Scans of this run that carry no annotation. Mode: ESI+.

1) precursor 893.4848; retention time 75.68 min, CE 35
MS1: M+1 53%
m/z (Th)	norm. int.
268.0803	25
315.9935	30
330.1692	13
420.3859	8
534.5000	51
587.4053	7
596.3273	17
668.2401	33
682.8485	36
691.6412	9
745.6182	14
758.7667	38
775.2161	22
795.5448	8
813.9246	100
840.3044	47
875.6733	19
877.1334	60

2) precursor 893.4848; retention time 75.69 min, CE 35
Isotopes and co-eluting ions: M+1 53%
m/z (Th)	norm. int.
339.9920	100
564.1240	22
823.1032	32
840.2711	19
878.8396	34

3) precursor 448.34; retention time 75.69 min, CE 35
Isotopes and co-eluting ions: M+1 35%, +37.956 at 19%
m/z (Th)	norm. int.
147.0344	22
149.1341	48
157.1201	38
161.1587	24
163.1948	55
172.9556	33
177.0313	23
185.1556	71
187.0821	21
199.0502	15
203.1552	20
213.0384	22
219.2722	20
243.1217	18
253.2222	29
262.8552	14
291.2602	17
293.2831	25
305.3091	100
307.3252	56
314.0992	15
318.2845	18
333.3766	21
335.3792	23
364.0721	29
389.2557	59
394.4841	22
399.6964	19
401.2070	21
402.2383	14
407.2945	28
411.2400	24
414.9162	55
421.2869	20
429.4581	16
430.7933	59

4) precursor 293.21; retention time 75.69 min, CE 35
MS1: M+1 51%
m/z (Th)	norm. int.
239.2540	4
257.2975	8
275.2521	100

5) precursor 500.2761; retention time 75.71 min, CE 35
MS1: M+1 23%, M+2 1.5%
m/z (Th)	norm. int.
285.3488	4
359.3239	38
482.3149	100

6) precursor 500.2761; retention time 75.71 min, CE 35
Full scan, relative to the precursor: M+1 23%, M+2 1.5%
m/z (Th)	norm. int.
359.2952	31
360.3857	33
439.2153	5
440.3571	4
482.2436	77
483.2848	100

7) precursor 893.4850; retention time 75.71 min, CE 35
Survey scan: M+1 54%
m/z (Th)	norm. int.
797.4122	57
876.9792	100

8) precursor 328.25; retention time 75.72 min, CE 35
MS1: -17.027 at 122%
m/z (Th)	norm. int.
146.1098	4
180.9388	4
185.1989	5
214.2621	8
251.8799	5
253.0793	5
275.2981	28
278.0974	7
293.1410	100
294.7269	6
297.2911	13
300.2982	5
310.3025	88
311.1793	92

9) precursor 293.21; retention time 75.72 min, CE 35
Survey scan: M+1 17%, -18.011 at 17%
m/z (Th)	norm. int.
239.0979	6
257.2590	9
275.2870	100

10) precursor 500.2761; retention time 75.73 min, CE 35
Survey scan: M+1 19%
m/z (Th)	norm. int.
285.1565	5
359.3475	36
482.2931	100

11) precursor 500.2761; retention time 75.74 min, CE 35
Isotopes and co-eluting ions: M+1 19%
m/z (Th)	norm. int.
360.3740	25
482.2298	9
483.2332	100

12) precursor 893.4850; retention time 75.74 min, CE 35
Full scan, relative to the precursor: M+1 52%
m/z (Th)	norm. int.
361.9923	42
511.1656	11
551.2781	12
556.7750	11
568.4671	6
577.4305	14
790.1661	51
798.4764	5
808.7388	22
821.0989	17
823.6656	15
835.9848	28
838.6964	50
856.2171	15
877.4255	100
880.1854	94

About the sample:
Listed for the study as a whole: food metagenome, blank sample
Instrument: LTQ-FT (Thermo Fisher Scientific)
This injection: food: Pork hum; organism: food metagenome
Study: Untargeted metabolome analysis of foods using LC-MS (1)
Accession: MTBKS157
